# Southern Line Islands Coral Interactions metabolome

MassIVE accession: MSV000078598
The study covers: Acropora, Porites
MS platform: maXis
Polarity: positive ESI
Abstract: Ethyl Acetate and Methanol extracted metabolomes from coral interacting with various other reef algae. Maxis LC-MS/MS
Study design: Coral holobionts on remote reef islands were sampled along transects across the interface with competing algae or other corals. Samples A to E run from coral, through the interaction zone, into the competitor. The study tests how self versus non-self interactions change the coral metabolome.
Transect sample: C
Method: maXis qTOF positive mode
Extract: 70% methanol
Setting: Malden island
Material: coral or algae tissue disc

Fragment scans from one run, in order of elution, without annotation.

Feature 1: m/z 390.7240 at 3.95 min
mz = 149.059,206.181,336.975,347.938,295.233,265.913,299.145,349.957,205.176,270.153,330.989,210.129,224.162,338.165,343.349,358.167,309.993,368.975,334.234,297.965,331.967,353.953
RelativeIntensity = 100,55,51,43,36,33,32,32,31,31,31,30,29,29,29,29,28,28,27,27,27,27

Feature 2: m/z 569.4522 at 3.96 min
mz = 569.456,415.260,391.894,407.288,462.974,228.189,323.178,411.415,201.068,279.191,418.458,501.422,428.477,474.277,306.917,374.995,216.147,439.244,317.258,182.146,285.207,362.152
RelativeIntensity = 100,27,25,24,24,22,22,22,21,21,21,21,21,21,19,19,19,19,18,18,18,18

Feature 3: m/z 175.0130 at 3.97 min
mz = 157.001,90.929,175.015,120.983,124.998,138.992,94.925,116.960,141.968
RelativeIntensity = 100,55,55,48,40,40,34,28,11

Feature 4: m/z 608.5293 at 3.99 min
mz = 514.355,133.135,423.993,135.085,416.990,536.943,309.254,166.960,206.181,441.930,133.119,211.201,205.182,397.002,177.154,287.254,448.187,466.907,485.913,391.386,487.511,368.880
RelativeIntensity = 100,85,85,84,84,84,81,73,69,69,66,66,65,65,63,63,63,63,60,58,58,55

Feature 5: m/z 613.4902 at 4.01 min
mz = 613.495,259.160,611.477,471.403,545.965,340.067,461.118,224.780,471.702,523.892,477.904,302.241,459.189,514.914,90.915,524.398,591.221,397.438,343.154,610.468,379.224,555.668
RelativeIntensity = 100,16,15,14,14,14,14,13,13,13,13,12,12,12,12,12,11,11,10,10,10,9

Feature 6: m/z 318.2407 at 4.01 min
mz = 205.181,316.262,314.139,121.127,163.147,275.988,315.247,296.147,179.173,274.984,305.722,185.118,234.960,298.254,282.026,285.294,132.933,206.178,231.193,257.184,100.006,177.136
RelativeIntensity = 100,49,47,45,45,45,41,40,37,37,37,35,35,34,32,30,29,29,29,28,27,27

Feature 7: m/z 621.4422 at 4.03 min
mz = 621.441,318.230,115.109,514.937,305.221,211.149,427.309,259.199,319.232,472.995,413.380,475.496,350.218,414.352,385.017,381.184,500.340,556.273,510.920,304.213,498.876,506.888
RelativeIntensity = 100,51,43,39,35,35,34,31,31,31,30,30,29,29,28,26,26,26,26,25,24,24

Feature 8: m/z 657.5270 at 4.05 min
mz = 657.525,451.158,572.416,575.821,357.858,522.899,616.073,444.696,536.772,205.182,545.421,564.287,617.744,473.458,431.916,639.415,316.231,529.891,655.476,643.399,374.271,438.118
RelativeIntensity = 100,18,16,15,15,13,12,12,12,11,11,11,11,11,11,11,10,10,10,10,9,9

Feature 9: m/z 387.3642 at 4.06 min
mz = 205.179,178.163,206.184,284.955,295.028,329.961,211.158,234.123,370.936,117.050,367.448,221.098,366.959,149.065,158.084,256.941,196.176,220.081,127.063,230.912,267.946,342.178
RelativeIntensity = 100,34,34,25,25,19,18,18,18,18,17,17,17,16,16,16,16,16,15,15,15,14

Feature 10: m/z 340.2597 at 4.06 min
mz = 340.256,269.980,278.959,299.975,115.116,324.266,237.096,181.132,195.135,263.947,321.209,241.122,185.153,267.083,109.127,212.891,216.997,223.034,261.955,207.096,264.931,267.194
RelativeIntensity = 100,57,42,41,41,40,39,38,38,38,38,37,35,34,34,34,34,34,34,32,31,30

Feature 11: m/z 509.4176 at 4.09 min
mz = 509.414,430.003,335.283,349.008,327.205,376.952,289.224,185.156,448.908,431.407,352.950,245.134,233.149,325.249,346.781,159.095,184.134,392.376,423.289,337.298,321.138,405.274
RelativeIntensity = 100,28,28,27,26,26,25,25,25,24,23,23,22,22,21,20,19,19,19,18,18,18

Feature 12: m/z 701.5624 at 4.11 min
mz = 701.571,429.157,560.322,595.114,592.107,481.444,557.903,205.130,567.981,303.245,551.944,531.840,303.214,566.886,584.941,666.257,409.077,571.887,577.150,626.128,694.117,694.862
RelativeIntensity = 100,32,26,26,26,25,24,23,22,21,21,20,19,19,19,19,18,18,14,14,14,12

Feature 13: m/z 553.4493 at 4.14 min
mz = 553.449,431.841,466.928,319.307,467.027,373.251,249.979,409.871,369.243,494.923,551.453,219.160,291.242,332.000,339.205,373.293,442.717,419.950,462.432,478.100,314.117,400.009
RelativeIntensity = 100,19,17,17,17,17,16,16,15,14,14,14,13,13,13,13,13,13,13,13,12,12

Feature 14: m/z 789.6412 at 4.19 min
mz = 789.635,561.048,669.951,221.151,656.863,612.383,689.546,750.217,632.880,787.608,642.823,353.227,622.929,682.633,658.404,688.334,692.592,577.432,786.486,654.890,668.119,407.143
RelativeIntensity = 100,46,36,35,33,31,29,28,26,25,24,22,22,22,20,20,16,15,13,12,10,8

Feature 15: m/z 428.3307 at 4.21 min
mz = 428.336,361.285,425.844,342.970,166.133,344.767,365.987,358.962,270.133,316.192,368.926,398.963,176.107,207.131,368.020,426.251,245.244,338.187,302.947,337.251,391.744,425.405
RelativeIntensity = 100,13,13,13,12,12,11,10,10,10,10,10,10,10,10,10,9,9,9,9,9,9

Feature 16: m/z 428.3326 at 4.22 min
mz = 428.332,340.009,385.916,254.300,294.977,425.310,349.228,378.449,235.114,395.061,140.178,370.131,389.447,328.964,333.943,412.413,293.226,175.015,144.110,236.180,315.074,323.178
RelativeIntensity = 100,11,10,10,10,10,9,9,9,8,8,8,8,7,7,7,7,6,6,6,6,6

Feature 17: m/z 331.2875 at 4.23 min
mz = 331.289,235.010,210.101,187.038,143.988,269.996,235.939,329.271,203.035,239.147,162.959,185.946,237.178,197.147,138.969,139.110,240.118,130.087,224.216,137.099,252.070,149.133
RelativeIntensity = 100,26,25,24,23,23,22,22,21,21,21,21,21,20,20,19,19,19,18,17,17,17

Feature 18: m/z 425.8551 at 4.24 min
mz = 147.115,181.086,224.971,177.162,166.130,305.242,343.276,347.938,116.060,353.298,133.114,306.917,324.213,316.942,408.775,340.960,292.970,352.027,291.949,161.054,184.107,130.078
RelativeIntensity = 100,83,80,78,77,77,77,77,75,75,73,73,72,70,67,62,59,59,58,56,56,53

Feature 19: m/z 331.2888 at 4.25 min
mz = 331.286,298.684,270.981,191.132,329.274,221.986,147.084,214.104,160.153,125.058,264.957,290.963,197.005,247.954,207.076,255.161,274.222,253.967,225.013,142.098,328.943
RelativeIntensity = 100,19,19,18,18,17,16,15,15,14,14,14,14,13,12,12,11,10,10,9,6

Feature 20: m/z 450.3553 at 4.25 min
mz = 450.352,330.935,341.000,166.125,332.069,386.945,188.145,207.102,297.001,329.900,447.357,225.177,370.686,419.766,144.113,216.033,414.076,337.346,295.288,420.350,420.496,232.955
RelativeIntensity = 100,16,16,14,14,13,13,13,13,12,12,12,12,12,12,12,12,11,11,11,10,10

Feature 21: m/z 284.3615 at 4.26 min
mz = 185.162,184.153,198.175,180.206,240.231,269.980,242.980,134.972,169.127,115.035,80.068,186.165,213.189,241.240,196.168,226.210,228.162,212.145,199.174,206.967,224.049,268.234
RelativeIntensity = 100,93,69,57,56,54,49,47,47,46,43,42,41,40,39,38,38,37,36,36,36,36

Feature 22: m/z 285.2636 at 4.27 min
mz = 185.160,212.195,213.200,184.156,285.266,185.934,199.190,206.936,153.957,240.229,157.135,214.946,131.031,131.117,171.150,193.927,157.167,273.250,177.982,208.046,137.094,220.961
RelativeIntensity = 100,85,79,64,60,54,45,44,41,41,40,40,39,38,38,37,36,36,36,35,33,33

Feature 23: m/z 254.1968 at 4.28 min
mz = 198.978,216.985,235.015,195.967,164.962,157.070,173.127,157.015,167.962,173.072,134.979,185.007,194.947,217.983,107.020,143.075,121.092,200.972,234.992,254.195,155.091,199.972
RelativeIntensity = 100,69,69,46,39,38,38,37,36,35,33,33,32,31,31,30,29,29,29,29,25,24

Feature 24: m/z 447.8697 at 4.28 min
mz = 177.153,356.936,392.813,396.466,102.089,262.987,418.242,395.896,189.055,358.943,446.251,365.786,151.120,216.150,255.145,371.918,271.214,404.947,133.114,313.938,426.958,153.158
RelativeIntensity = 100,75,75,70,68,68,64,63,62,62,62,58,57,57,55,55,54,54,53,53,53,51

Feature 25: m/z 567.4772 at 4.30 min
mz = 567.469,413.914,523.336,199.148,429.017,443.974,251.180,164.960,564.438,135.034,399.974,238.145,423.105,179.155,227.966,553.095,308.009,471.066,563.521,107.990,428.959,565.454
RelativeIntensity = 100,78,47,45,44,44,42,38,36,35,35,35,34,33,33,32,31,31,31,30,30,29

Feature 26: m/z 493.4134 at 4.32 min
mz = 387.905,166.128,338.934,240.177,339.910,261.228,310.298,414.944,171.064,320.995,340.953,415.909,373.385,385.181,288.991,373.997,491.395,428.984,430.461,347.960,133.119,389.934
RelativeIntensity = 100,82,64,62,62,59,58,57,54,54,54,54,53,49,46,46,46,43,43,41,37,34

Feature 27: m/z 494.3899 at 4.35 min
mz = 494.388,468.917,389.420,420.333,399.982,404.284,435.792,441.052,102.089,133.112,378.302,380.306,406.308,304.953,287.997,417.238,340.897,465.832,444.486,124.116,347.307,436.312
RelativeIntensity = 100,26,26,25,23,23,23,23,23,22,22,22,22,22,21,21,20,20,20,19,18,18

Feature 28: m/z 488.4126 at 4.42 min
mz = 488.416,389.667,201.099,413.777,470.401,431.990,409.303,266.134,371.449,295.008,107.111,255.069,392.919,428.943,392.959,410.976,429.953,430.961,381.211,253.168,185.140,185.159
RelativeIntensity = 100,30,27,27,27,26,25,24,24,23,22,22,21,21,21,20,20,20,19,18,17,16

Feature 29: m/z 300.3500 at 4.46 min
mz = 140.176,141.180,263.795,208.224,209.202,171.164,300.348,275.270,264.297,233.064,257.197,184.929,208.178,221.850,230.749,252.981,204.959,261.234,263.010,224.959,283.163,200.014
RelativeIntensity = 100,44,38,36,30,23,20,19,19,12,12,11,11,11,11,11,10,10,10,10,10,10

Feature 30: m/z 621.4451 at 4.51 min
mz = 621.443,301.228,235.187,286.216,510.390,426.306,500.356,588.080,289.184,257.190,299.217,396.942,122.084,498.227,469.051,318.255,475.149,245.184,304.217,417.051,500.389,507.897
RelativeIntensity = 100,94,48,48,44,43,42,39,37,36,36,36,35,35,34,33,32,30,30,30,30,30

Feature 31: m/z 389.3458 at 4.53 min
mz = 389.345,149.055,310.950,98.999,162.091,299.975,362.303,128.092,273.919,299.121,340.960,273.237,256.986,295.966,321.969,336.995,205.185,206.184,344.335,325.971,290.231,272.941
RelativeIntensity = 100,16,8,8,8,8,7,7,7,7,7,7,7,7,7,7,6,6,6,6,6,6

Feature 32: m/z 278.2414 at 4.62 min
mz = 216.997,198.977,225.183,253.025,261.984,196.991,139.037,176.101,237.160,180.995,155.071,134.973,147.093,226.241,146.903,139.105,192.041,235.012,217.992,266.209,180.960,234.961
RelativeIntensity = 100,84,50,50,47,40,39,39,38,37,36,35,34,34,33,32,31,31,30,29,27,27

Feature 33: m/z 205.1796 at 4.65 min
mz = 120.981,156.975,120.111,139.008,118.983,133.982,152.966,171.994,175.985,112.101,138.993,141.006,147.161,170.991,92.076,138.998,177.001,194.951,125.988,157.008,159.009,147.004
RelativeIntensity = 100,28,27,26,25,24,22,22,22,21,21,20,20,20,19,18,18,18,18,18,18,17

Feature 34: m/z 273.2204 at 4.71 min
mz = 235.008,216.153,217.161,149.004,165.021,175.139,186.986,172.975,114.996,232.997,185.161,222.188,151.189,226.997,229.191,122.126,175.028,236.988,244.194,218.824,229.019,235.108
RelativeIntensity = 100,80,79,76,76,76,69,68,66,66,65,63,62,62,62,58,58,58,58,56,56,55

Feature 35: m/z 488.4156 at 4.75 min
mz = 488.416,213.219,412.915,390.705,470.407,486.418,279.275,394.930,332.944,308.981,428.964,302.013,204.196,230.214,364.231,312.961,321.298,440.968,347.868,467.974,384.104,446.974
RelativeIntensity = 100,14,14,14,14,14,13,13,12,11,11,10,10,10,10,10,10,10,10,10,9,9

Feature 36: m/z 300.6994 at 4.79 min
mz = 189.137,245.180,225.099,213.097,103.081,261.984,95.103,238.984,189.172,242.242,269.986,254.992,299.155,161.130,170.188,186.181,252.969,119.112,244.191,239.936,270.991,217.995
RelativeIntensity = 100,97,95,81,80,76,73,73,71,71,71,68,68,66,66,66,66,64,64,63,61,59

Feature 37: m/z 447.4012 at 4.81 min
mz = 447.403,378.166,321.980,257.177,416.413,434.161,140.173,209.184,313.271,373.951,432.487,198.012,213.222,276.974,227.218,389.255,264.860,412.393,333.242,199.190,207.188,250.203
RelativeIntensity = 100,13,10,10,10,9,9,9,9,8,8,8,8,8,8,8,8,8,7,7,7,7

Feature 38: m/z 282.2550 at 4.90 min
mz = 184.156,147.971,88.031,186.967,236.979,107.109,206.980,196.966,280.330,139.016,228.177,152.988,187.005,194.918,272.113,201.178,209.072,164.993,218.945,118.968,198.980,167.119
RelativeIntensity = 100,28,23,23,22,20,20,19,19,17,16,16,16,16,16,15,15,15,15,14,14,13

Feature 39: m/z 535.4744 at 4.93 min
mz = 535.472,279.275,466.270,367.661,131.101,452.525,300.969,107.109,338.326,428.032,400.918,488.409,305.144,236.214,354.035,445.671,454.865,374.991,477.878,420.231,267.015,436.865
RelativeIntensity = 100,42,41,39,37,35,34,31,31,31,30,29,27,26,26,26,25,25,25,24,23,23

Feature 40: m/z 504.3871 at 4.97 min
mz = 504.385,317.144,389.962,196.123,293.850,249.919,373.013,135.148,377.157,405.426,438.656,486.374,403.996,360.952,418.100,347.252,388.466,502.345,448.191,252.934,164.950,364.979
RelativeIntensity = 100,72,69,67,56,55,55,54,54,54,53,53,51,49,47,46,46,46,45,44,42,42

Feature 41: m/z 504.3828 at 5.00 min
mz = 504.382,264.950,335.305,416.864,434.410,196.118,283.016,314.047,335.028,487.384,206.999,221.163,461.384,333.231,284.935,180.118,486.347,133.119,427.925,250.234,123.065,425.080
RelativeIntensity = 100,48,42,39,37,36,36,36,36,35,34,34,34,33,29,27,27,26,25,25,23,20

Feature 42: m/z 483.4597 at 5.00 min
mz = 412.382,187.191,199.187,292.201,450.862,147.156,411.916,413.380,227.208,121.094,295.308,430.391,158.947,355.347,382.919,367.280,278.234,337.336,380.694,404.212,439.824,227.230
RelativeIntensity = 100,27,27,27,27,26,25,25,23,22,22,22,22,21,21,21,20,20,20,20,20,19

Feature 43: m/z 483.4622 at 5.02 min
mz = 412.386,430.399,337.339,158.116,209.181,195.171,295.203,319.322,350.915,213.219,248.223,201.204,292.269,227.263,189.205,291.065,303.235,227.224,337.821,242.270,302.269,196.893
RelativeIntensity = 100,73,68,62,61,47,43,40,40,39,39,38,38,37,35,35,35,34,34,33,33,32

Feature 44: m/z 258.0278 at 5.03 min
mz = 121.132,256.324,134.000,212.978,216.985,109.087,230.966,105.099,201.961,215.005,182.164,199.983,256.217,200.975,241.149,99.011,233.086,117.098,198.972,231.148,235.003,188.065
RelativeIntensity = 100,76,51,51,45,44,44,42,42,41,40,40,40,39,39,38,37,36,36,36,36,34

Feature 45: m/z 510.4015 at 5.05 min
mz = 510.406,411.484,275.192,380.162,456.359,237.252,397.327,474.372,111.063,275.740,409.234,289.170,302.736,475.396,354.946,360.967,482.287,169.119,393.235,399.126,436.353,368.215
RelativeIntensity = 100,55,55,45,44,43,43,43,42,42,42,40,40,40,39,38,36,35,35,35,35,35

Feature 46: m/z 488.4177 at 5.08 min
mz = 488.419,470.405,471.408,413.371,391.673,266.066,313.726,413.809,378.898,469.379,330.938,379.359,220.991,265.236,306.108,366.929,300.237,414.360,414.389,393.342,485.913,486.440
RelativeIntensity = 100,18,9,5,4,4,4,4,4,3,3,3,3,3,3,3,3,3,3,3,3,3

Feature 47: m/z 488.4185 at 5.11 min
mz = 488.417,470.402,413.365,414.368,471.406,375.103,428.963,412.381,99.007,392.953,355.936,289.990,311.829,332.947,410.076,131.099,258.216,377.126,392.923,415.394,267.126,375.278
RelativeIntensity = 100,11,10,9,6,5,5,5,4,4,4,4,4,4,4,3,3,3,3,3,3,3

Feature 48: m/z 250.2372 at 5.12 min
mz = 235.006,97.088,201.001,217.003,129.094,121.055,145.132,120.034,128.049,158.964,195.113,243.135,149.936,143.046,243.088,130.057,149.113,237.163,201.102,238.157,219.042,196.104
RelativeIntensity = 100,66,58,51,48,47,47,45,45,44,44,44,43,42,42,41,41,41,39,39,38,37

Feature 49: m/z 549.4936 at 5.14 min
mz = 549.500,220.988,414.425,473.701,456.157,504.382,266.209,281.217,302.920,346.125,482.339,487.287,288.998,300.952,305.217,491.404,250.237,318.898,399.377,492.906,252.298,278.231
RelativeIntensity = 100,30,30,29,28,28,27,27,27,27,26,26,25,25,25,24,23,23,23,23,23,22

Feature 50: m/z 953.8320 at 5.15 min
mz = 488.413,489.429,465.690,878.270,879.852,448.406,816.287,490.421,493.365,430.403,808.854,791.613,857.845,125.089,745.781,796.521,258.296,488.475,797.999,907.220,619.942,676.060
RelativeIntensity = 100,50,34,26,26,24,23,22,22,21,21,20,20,19,19,19,18,18,18,17,16,16

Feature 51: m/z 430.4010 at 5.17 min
mz = 337.335,295.311,200.202,412.382,159.155,157.136,158.119,147.146,227.199,163.185,211.195,180.153,209.182,319.324,201.209,107.113,223.200,187.160,215.200,254.259,282.300,203.206
RelativeIntensity = 100,62,56,51,50,49,46,44,43,43,39,37,36,35,35,31,30,28,28,28,28,28

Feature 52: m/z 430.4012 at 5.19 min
mz = 319.318,199.199,227.201,412.386,213.217,227.230,161.170,147.152,337.342,309.335,263.236,157.137,304.260,320.325,158.123,338.332,198.194,241.215,333.238,228.207,179.149,119.113
RelativeIntensity = 100,52,52,50,37,37,33,31,31,29,27,25,25,24,22,22,21,21,21,20,19,19

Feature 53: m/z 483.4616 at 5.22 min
mz = 213.213,412.385,337.333,413.384,319.323,158.118,185.175,227.198,131.122,295.317,320.325,355.343,388.113,238.237,375.670,199.195,338.335,50.045,239.258,211.198,129.097,388.474
RelativeIntensity = 100,90,84,81,76,64,54,48,42,39,37,36,35,32,32,31,31,30,30,29,28,28

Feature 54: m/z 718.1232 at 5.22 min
mz = 412.378,430.388,520.390,221.169,685.523,449.432,565.139,467.431,363.285,466.435,572.840,630.367,344.217,618.942,625.361,636.470,679.465,101.066,504.391,176.175,658.328,544.952
RelativeIntensity = 100,48,44,41,40,38,38,37,36,36,36,36,35,35,34,34,33,32,32,31,31,30

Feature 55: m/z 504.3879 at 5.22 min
mz = 504.390,486.365,502.592,281.174,461.396,149.138,145.130,177.093,253.200,454.377,321.666,355.974,449.275,267.197,285.358,278.284,291.232,293.294,412.886,269.757,408.896,436.337
RelativeIntensity = 100,29,28,23,20,19,19,18,18,18,18,17,17,16,16,16,16,16,16,15,15,15

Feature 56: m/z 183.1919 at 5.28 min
mz = 134.014,101.971,92.877,101.008,118.955,97.992,102.980,121.000,147.009,98.986,123.109,120.978,59.965
RelativeIntensity = 100,93,61,48,48,45,45,43,35,33,33,30,17

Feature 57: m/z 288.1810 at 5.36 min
mz = 237.156,275.225,219.143,158.147,135.132,232.190,208.974,229.129,183.116,227.981,242.208,203.160,247.149,191.099,201.257,217.980,201.134,136.091,160.998,198.974,200.168,245.004
RelativeIntensity = 100,56,55,54,50,45,44,44,42,42,42,40,40,39,33,33,32,31,31,31,31,31

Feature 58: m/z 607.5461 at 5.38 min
mz = 201.054,487.481,545.077,172.146,381.292,407.071,277.345,570.959,157.053,223.147,220.979,317.371,437.306,332.102,514.021,566.824,311.221,373.351,517.284,335.301,350.367,423.260
RelativeIntensity = 100,92,85,81,75,71,70,70,68,64,63,63,63,59,59,59,56,54,54,53,53,53

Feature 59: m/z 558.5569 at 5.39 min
mz = 538.509,117.119,184.128,116.109,195.071,313.282,233.125,278.985,539.514,360.956,395.377,314.312,175.175,116.981,118.119,140.173,346.781,418.959,541.509,429.953,436.441,424.018
RelativeIntensity = 100,91,51,48,46,46,45,45,45,44,41,40,39,38,38,38,38,38,37,36,35,34

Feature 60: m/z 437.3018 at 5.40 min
mz = 437.297,140.074,275.152,363.991,290.132,312.905,149.130,322.909,341.225,210.248,272.957,282.959,291.184,293.222,160.108,266.986,342.697,349.213,351.963,352.027,107.111,371.051
RelativeIntensity = 100,22,19,19,19,18,17,16,15,15,15,15,15,15,14,14,14,14,14,14,13,13

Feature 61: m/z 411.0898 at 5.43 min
mz = 411.088,409.092,354.006,266.982,356.000,343.977,351.967,287.258,352.014,394.242,192.218,194.196,220.125,165.203,337.039,339.979,353.245,261.157,313.261,324.284,290.105,191.179
RelativeIntensity = 100,79,21,15,15,12,12,12,12,12,11,10,10,10,10,10,10,10,10,10,10,9

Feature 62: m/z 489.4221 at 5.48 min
mz = 228.207,348.993,331.196,321.166,255.178,412.963,158.014,195.107,135.085,424.293,398.470,364.949,487.427,303.290,347.983,377.300,316.351,105.132,429.417,171.184,260.145,283.160
RelativeIntensity = 100,98,90,87,83,83,80,80,78,78,77,75,75,73,73,73,72,70,70,67,67,67

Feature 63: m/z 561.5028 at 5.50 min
mz = 561.499,184.118,185.118,251.230,355.692,261.276,346.295,362.046,383.020,480.113,364.295,171.012,366.056,293.215,403.009,549.557,198.107,236.046,373.289,417.445,505.084,330.251
RelativeIntensity = 100,74,48,40,36,35,35,35,35,31,30,30,30,29,29,28,28,28,28,28,28,26
